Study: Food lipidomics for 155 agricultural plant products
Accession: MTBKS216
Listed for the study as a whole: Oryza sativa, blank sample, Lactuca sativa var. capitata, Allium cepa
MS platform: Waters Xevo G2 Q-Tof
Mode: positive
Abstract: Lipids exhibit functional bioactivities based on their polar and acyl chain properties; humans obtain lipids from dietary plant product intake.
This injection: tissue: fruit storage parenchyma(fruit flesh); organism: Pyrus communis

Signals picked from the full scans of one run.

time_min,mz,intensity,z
7.56,167.032,3.3e2,-
7.56,536.442,2.4e2,-
7.56,125.105,2.4e2,-
7.57,842.750,6.8e2,-
7.57,990.861,5.0e2,-
7.57,784.563,4.5e2,-
7.57,870.735,6.0e2,-
7.57,129.100,4.8e2,-
7.57,155.112,3.6e2,-
7.58,765.658,6.8e2,-
7.58,883.751,5.2e2,-
7.58,413.266,4.0e2,-
7.58,842.730,8.0e2,-
7.58,111.092,4.0e2,-
7.58,710.466,3.8e2,-
7.58,199.169,2.6e2,-
7.58,338.343,4.2e2,-
7.58,782.574,3.6e2,-
7.59,896.766,3.2e2,-
7.59,871.571,2.9e2,-
7.59,766.692,4.7e2,-
7.59,158.156,3.3e2,-
7.59,884.786,2.8e2,-
7.59,807.723,2.6e2,-
7.59,1029.867,2.3e2,-
7.60,188.960,8.3e2,-
7.60,871.743,3.2e2,-
7.60,808.725,2.8e2,-
7.60,114.088,2.5e2,-
7.60,688.481,6.4e2,-
7.61,909.762,6.7e2,-
7.61,873.688,4.7e2,-
7.61,910.810,2.8e2,-
7.61,167.040,2.8e2,-
7.61,125.110,3.6e2,-
7.61,912.772,3.6e2,-
7.61,884.764,3.0e2,-
7.61,882.759,2.9e2,-
7.61,149.020,6.5e2,-
7.61,782.560,2.9e2,-
7.61,712.498,2.4e2,-
7.62,911.795,5.2e2,-
7.62,183.150,4.4e2,-
7.62,155.118,3.6e2,-
7.62,989.870,5.0e2,-
7.62,755.683,4.1e2,-
7.63,170.122,5.4e2,-
7.63,984.812,5.1e2,-
7.63,690.512,3.3e2,-
7.63,998.839,2.8e2,-
7.63,883.766,2.3e2,-
7.63,409.386,5.1e2,-
7.63,139.124,3.9e2,-
7.63,689.503,3.4e2,-
7.63,1029.902,2.9e2,-
7.64,128.108,6.4e2,-
7.64,754.676,4.9e2,-
7.64,873.705,3.8e2,-
7.64,850.701,2.3e2,-
7.64,870.754,8.2e2,1
7.64,170.132,8.2e2,-
7.64,911.772,6.8e2,-
7.64,706.633,4.3e2,-
7.64,427.378,3.5e2,-
7.64,142.123,2.9e2,-
7.64,793.702,2.7e2,-
7.65,758.582,4.6e2,-
7.65,167.029,3.1e2,-
7.65,780.718,3.0e2,-
7.66,710.477,3.4e2,-
7.66,139.119,2.6e2,-
7.66,834.750,4.0e2,-
7.66,939.785,3.7e2,-
7.66,715.505,2.9e2,-
7.66,198.166,7.2e2,-
7.66,749.627,3.8e2,-
7.67,170.130,7.2e2,-
7.68,688.488,4.8e2,-
7.68,911.789,4.3e2,-
7.68,710.463,3.3e2,-
7.68,792.694,3.0e2,-
7.68,207.162,2.5e2,-
7.68,976.833,2.5e2,-
7.69,915.682,8.4e2,1
7.69,792.710,6.6e2,-
7.69,714.515,4.8e2,-
7.69,1056.315,4.2e2,-
7.69,950.825,4.1e2,-
7.70,968.781,6.2e2,-
7.70,190.959,5.9e2,-
7.70,969.802,4.0e2,-
7.70,1055.300,3.2e2,-
7.70,925.795,2.5e2,-
7.72,968.820,5.1e2,-
7.72,974.819,4.0e2,1
7.72,749.613,2.3e2,-
7.73,895.643,2.6e2,-
7.73,155.114,6.8e2,-
7.73,712.481,4.9e2,-
7.73,139.122,3.5e2,-
7.73,1026.868,3.5e2,-
7.73,917.685,3.0e2,-
7.74,170.126,8.2e2,-
7.74,207.158,3.0e2,-
7.74,871.737,2.4e2,-
7.75,908.748,7.4e2,-
7.75,1012.855,6.8e2,-
7.75,997.355,2.5e2,-
7.76,690.500,3.6e2,-
7.76,338.344,2.6e2,-
7.77,994.328,5.5e2,1
7.77,951.781,5.1e2,-
7.77,171.150,4.8e2,-
7.77,680.638,3.3e2,-
7.78,996.351,6.1e2,-
7.78,926.776,5.8e2,-
7.78,886.674,4.5e2,-
7.78,171.152,3.8e2,-
7.78,997.323,3.1e2,-
7.78,911.809,2.4e2,-
7.78,190.956,7.0e2,-
7.78,149.936,4.8e2,-
7.78,688.511,3.9e2,-
7.78,207.163,3.4e2,-
7.79,910.795,6.4e2,-
7.79,998.838,3.5e2,-
7.79,710.460,2.5e2,-
7.80,780.693,4.6e2,-
7.80,898.759,3.6e2,-
7.80,781.707,3.5e2,-
7.80,818.716,3.4e2,-
7.80,158.155,3.2e2,-
7.80,782.565,2.3e2,-
7.81,885.780,6.1e2,-
7.81,973.607,2.9e2,-
7.82,996.814,5.4e2,-
7.82,301.218,4.4e2,-
7.82,199.174,2.6e2,-
7.82,859.501,2.4e2,-
7.83,970.596,6.9e2,-
7.83,846.770,3.9e2,-
7.83,714.509,5.2e2,-
7.83,847.744,2.8e2,-
7.83,782.716,2.6e2,-
7.83,142.126,2.3e2,-
7.84,795.510,6.6e2,-
7.84,197.085,4.4e2,-
7.84,747.688,4.3e2,-
7.84,392.289,3.5e2,-
7.84,810.747,3.2e2,-
7.85,886.773,8.4e2,-
7.85,795.705,5.4e2,-
7.85,129.104,3.9e2,-
7.85,219.177,3.8e2,-
7.85,864.712,3.6e2,-
7.85,758.578,2.7e2,-
7.85,806.693,2.6e2,-
7.85,748.685,6.8e2,-
7.85,795.528,6.5e2,-
7.85,859.521,5.7e2,-
7.85,771.611,4.5e2,-
7.85,798.527,3.6e2,-
7.85,251.190,2.7e2,-
7.85,937.735,2.5e2,-
7.86,734.680,3.5e2,-
7.86,807.672,3.5e2,-
7.86,125.106,2.9e2,-
7.86,450.359,2.7e2,-
7.86,809.703,5.9e2,-
7.86,199.171,2.4e2,-
7.86,301.223,2.4e2,-
7.87,155.113,3.6e2,-
7.87,125.109,3.5e2,-
7.87,338.341,3.2e2,-
7.87,712.485,3.0e2,-
7.87,769.703,5.5e2,-
7.87,986.865,4.8e2,-
7.87,806.722,4.2e2,-
7.87,409.376,4.1e2,-
7.87,940.782,3.2e2,-
7.88,810.726,4.3e2,-
7.88,809.750,2.8e2,-
7.88,715.523,2.3e2,-
7.89,986.836,5.4e2,1
7.89,427.373,4.6e2,-
7.89,876.726,5.3e2,-
7.89,749.630,4.0e2,1
7.89,392.287,3.9e2,-
7.89,151.125,3.4e2,-
7.89,914.826,2.8e2,-
7.89,137.104,2.7e2,-
7.89,114.091,2.5e2,-
7.90,884.757,4.9e2,-
7.90,279.158,3.2e2,-
7.90,708.669,3.0e2,-
7.91,183.148,4.9e2,-
7.91,151.129,2.9e2,-
7.95,125.113,5.0e2,-
7.95,988.646,2.8e2,-
7.98,898.030,7.6e2,-
7.98,879.736,7.4e2,-
7.98,688.492,7.2e2,1
7.98,975.796,7.0e2,-
7.98,897.063,6.0e2,-
7.98,990.830,5.8e2,-
7.98,1007.807,2.3e2,-
7.98,575.488,2.3e2,-
8.00,898.648,8.0e2,-
8.00,794.727,7.3e2,1
8.00,998.851,5.8e2,-
8.00,969.818,4.1e2,-
8.00,710.483,3.7e2,-
8.00,391.293,3.6e2,-
8.00,977.811,3.5e2,-
8.00,599.501,3.3e2,-
8.02,712.497,4.3e2,-
8.02,155.118,4.0e2,-
8.03,985.819,4.8e2,-
8.05,714.511,8.0e2,-
8.05,392.291,3.0e2,-
8.05,794.715,6.4e2,-
8.05,822.736,4.8e2,-
8.05,125.108,4.1e2,-
8.05,1129.319,3.1e2,-
8.06,782.562,4.3e2,-
8.06,156.142,3.1e2,-
8.06,301.219,3.0e2,-
8.07,128.108,5.5e2,-
8.07,860.756,5.3e2,-
8.07,821.738,4.3e2,-
8.07,863.741,3.3e2,-
8.07,832.757,3.0e2,-
8.07,723.673,2.6e2,-
8.07,928.828,2.5e2,-
8.08,1001.861,3.8e2,-
8.08,697.484,2.8e2,-
8.08,905.704,2.6e2,-
8.09,901.716,7.5e2,-
8.09,910.803,3.5e2,-
8.09,139.126,2.9e2,-
8.09,167.042,2.4e2,-
8.09,1000.838,3.9e2,-
8.09,690.518,3.8e2,-
8.09,142.123,2.5e2,-
8.09,838.732,2.3e2,-
8.10,427.379,2.4e2,-
8.10,784.572,2.4e2,-
8.10,927.810,6.7e2,-
8.10,338.348,3.7e2,-
8.10,890.735,2.8e2,-
8.10,825.729,4.2e2,-
8.10,796.706,3.6e2,-
8.10,913.812,3.3e2,-
8.11,823.760,3.3e2,-
8.11,301.215,2.6e2,-
8.11,808.741,8.2e2,-
8.11,939.832,4.0e2,-
8.12,888.792,6.7e2,-
8.12,848.757,6.4e2,-
8.12,723.684,3.7e2,-
8.12,797.723,3.2e2,-
8.12,783.739,4.6e2,-
8.12,279.160,4.1e2,-
8.12,1071.345,3.8e2,-
8.12,146.121,3.7e2,-
8.12,129.104,3.1e2,-
8.12,142.123,3.0e2,-
8.12,835.747,2.8e2,-
8.12,890.776,2.6e2,-
8.13,1068.327,4.7e2,-
8.13,952.794,4.7e2,-
8.13,427.373,3.0e2,-
8.13,163.138,2.9e2,-
8.13,725.714,2.9e2,-
8.13,684.664,5.5e2,-
8.13,862.776,3.4e2,1
8.13,797.533,7.5e2,-
8.13,725.680,4.1e2,-
8.14,171.150,7.0e2,-
8.14,850.752,5.1e2,-
8.14,809.710,4.2e2,-
8.14,427.381,4.0e2,-
8.14,849.764,4.0e2,1
8.14,916.807,2.9e2,-
8.14,723.682,3.8e2,-
8.14,794.726,2.9e2,-
8.15,888.809,4.7e2,-
8.15,889.788,4.4e2,-
8.15,709.663,4.2e2,-
8.15,710.474,4.0e2,-
8.15,1071.323,3.3e2,-
8.15,687.598,3.1e2,-
8.15,1068.346,5.9e2,1
8.15,937.794,2.5e2,-
8.15,798.725,2.5e2,-
8.16,758.574,7.4e2,-
8.16,147.935,6.7e2,-
8.16,183.150,5.6e2,-
8.16,687.619,3.7e2,-
8.16,338.342,3.0e2,-
8.16,724.687,7.6e2,1
8.17,710.680,5.7e2,-
8.17,392.289,4.8e2,-
8.17,207.161,2.7e2,-
8.17,139.046,2.3e2,-
8.17,897.771,5.4e2,-
8.17,217.194,2.5e2,-
8.18,167.035,3.3e2,-
8.18,111.094,2.7e2,-
8.19,114.087,4.2e2,-
8.19,861.754,2.8e2,1
8.21,960.810,5.2e2,-
8.21,151.124,4.5e2,-
8.21,714.498,3.7e2,-
8.21,279.152,3.3e2,-
8.22,894.709,7.3e2,-
8.22,929.795,6.4e2,1
8.22,947.808,5.1e2,-
8.22,946.818,4.9e2,-
8.22,688.504,3.3e2,-
8.22,917.797,2.7e2,-
8.24,714.513,3.9e2,-
8.26,147.933,5.8e2,-
8.26,899.623,3.8e2,-
8.26,974.841,3.0e2,-
8.28,982.869,2.6e2,-
8.31,688.482,6.2e2,-
8.31,834.750,5.1e2,-
8.31,1030.887,3.4e2,-
8.31,782.713,2.6e2,-
8.32,898.621,8.0e2,-
8.32,838.760,5.0e2,-
8.32,190.962,5.0e2,-
8.32,897.777,4.2e2,-
8.32,114.096,2.5e2,-
8.34,824.759,3.6e2,-
8.36,139.123,6.4e2,-
8.36,952.829,4.8e2,-
8.36,690.504,3.1e2,-
8.37,983.820,4.9e2,-
8.37,783.560,3.6e2,-
8.37,840.757,2.8e2,-
8.37,251.189,2.7e2,-
8.38,823.766,6.0e2,-
8.38,199.174,3.0e2,-
8.39,799.755,6.2e2,-
8.39,782.581,2.3e2,-
8.39,171.146,3.5e2,-
8.39,810.735,3.1e2,-
8.39,966.828,7.7e2,-
8.39,147.935,5.9e2,-
8.39,125.106,4.9e2,-
8.39,167.033,3.8e2,-
8.39,711.479,3.7e2,-
8.39,967.856,3.2e2,-
8.40,812.742,3.1e2,-
8.40,851.764,3.0e2,-
8.40,852.780,2.8e2,-
8.40,170.152,2.3e2,-
8.40,155.119,3.4e2,-
8.40,956.829,3.0e2,-
8.40,797.726,2.4e2,-
8.41,941.854,5.0e2,-
8.41,171.151,4.8e2,-
8.41,811.756,4.0e2,-
8.41,139.125,3.8e2,-
8.41,966.791,3.4e2,-
8.41,823.751,7.1e2,-
8.42,149.021,6.3e2,-
8.42,207.161,5.1e2,-
8.42,837.769,4.0e2,-
8.42,710.482,4.5e2,-
8.42,914.839,3.1e2,-
8.42,873.748,2.8e2,-
8.42,199.179,2.3e2,-
8.42,190.959,7.4e2,-
8.42,149.026,7.2e2,-
8.42,851.786,4.0e2,-
8.43,891.744,4.3e2,-
8.43,1204.321,3.5e2,-
8.43,938.800,3.4e2,-
8.43,839.734,3.3e2,-
8.43,888.785,8.2e2,-
8.43,928.784,4.1e2,-
8.44,155.115,2.9e2,-
8.44,939.845,2.7e2,-
8.44,860.765,3.2e2,-
8.44,151.121,3.0e2,-
8.44,137.107,3.0e2,-
8.45,929.819,6.4e2,-
8.45,928.846,5.8e2,-
8.45,864.789,5.1e2,-
8.45,301.216,3.8e2,-
8.45,688.486,3.7e2,-
8.45,852.811,2.9e2,-
8.45,863.812,2.3e2,-
8.45,924.828,4.1e2,-
8.45,926.817,3.0e2,-
8.45,714.495,2.5e2,-
8.46,824.775,4.1e2,-
